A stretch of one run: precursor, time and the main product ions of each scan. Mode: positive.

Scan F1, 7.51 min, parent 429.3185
429.3169: 999, 429.2858: 314, 429.3634: 121, 429.4139: 50

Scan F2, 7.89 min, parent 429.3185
429.3166: 999, 85.1002: 277

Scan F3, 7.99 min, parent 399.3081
60.0431: 999, 399.3094: 635, 330.2610: 448, 330.3050: 42, 290.2467: 37

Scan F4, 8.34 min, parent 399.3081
358.3992: 999

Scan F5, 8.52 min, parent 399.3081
399.3052: 999, 313.2966: 669, 81.1388: 326

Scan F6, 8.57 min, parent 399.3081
217.1020: 999, 217.1784: 75, 399.3124: 51, 71.9812: 51, 351.4266: 43

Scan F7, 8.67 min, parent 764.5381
102.0913: 999, 60.0441: 386, 764.5387: 349, 101.0709: 94, 60.0822: 13

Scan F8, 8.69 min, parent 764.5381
102.0911: 999, 764.5391: 373, 60.0441: 316, 101.0706: 99, 60.0815: 12

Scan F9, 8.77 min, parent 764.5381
102.0911: 999, 764.5389: 364, 60.0441: 294, 101.0709: 64, 60.0825: 11

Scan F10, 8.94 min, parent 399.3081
399.3123: 999, 199.8178: 263, 359.0598: 244, 311.6288: 227, 95.1956: 67

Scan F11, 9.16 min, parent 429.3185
429.3227: 999, 393.9586: 167

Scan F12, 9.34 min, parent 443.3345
443.3369: 999, 62.9818: 934, 287.6937: 807, 261.1321: 505, 245.8963: 469, 328.8337: 120, 245.9273: 62, 441.2541: 52, 287.7762: 49

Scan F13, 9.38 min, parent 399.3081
282.6173: 999

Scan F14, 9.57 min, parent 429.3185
429.3200: 999, 429.7986: 219, 429.6937: 104, 429.5069: 88, 429.3980: 69

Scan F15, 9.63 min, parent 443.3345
443.3331: 999, 44.9362: 26

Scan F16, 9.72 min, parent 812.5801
102.0916: 999, 60.0446: 330, 812.5803: 215, 103.0953: 16, 60.0826: 15

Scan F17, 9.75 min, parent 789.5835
60.0438: 999, 102.0898: 245, 61.0473: 235, 461.2025: 188, 435.1880: 137, 103.0949: 122, 436.1946: 119, 459.1878: 114, 198.9699: 92, 301.2116: 90, 135.0798: 86, 563.2657: 75, 437.2010: 60, 513.2565: 58, 633.9402: 50, 575.2704: 50, 60.0740: 41, 575.5082: 39, 461.2330: 32, 202.1595: 32, 393.1015: 31, 399.9904: 30, 533.2305: 29, 198.1851: 27, 489.6966: 26, 314.0084: 24, 643.3338: 20, 462.5395: 20, 489.4214: 19, 771.4545: 19, 60.0923: 18, 102.1362: 12, 785.7635: 11, 61.0767: 11, 547.3854: 11, 462.3166: 11

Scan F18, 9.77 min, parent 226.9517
46.9855: 999, 56.4888: 86, 47.0155: 84, 47.0440: 36

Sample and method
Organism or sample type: Thapsia garganica
Preparation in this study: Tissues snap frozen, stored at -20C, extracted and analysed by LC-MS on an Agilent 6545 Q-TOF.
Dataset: Thapsia Chemical Defense
Tags: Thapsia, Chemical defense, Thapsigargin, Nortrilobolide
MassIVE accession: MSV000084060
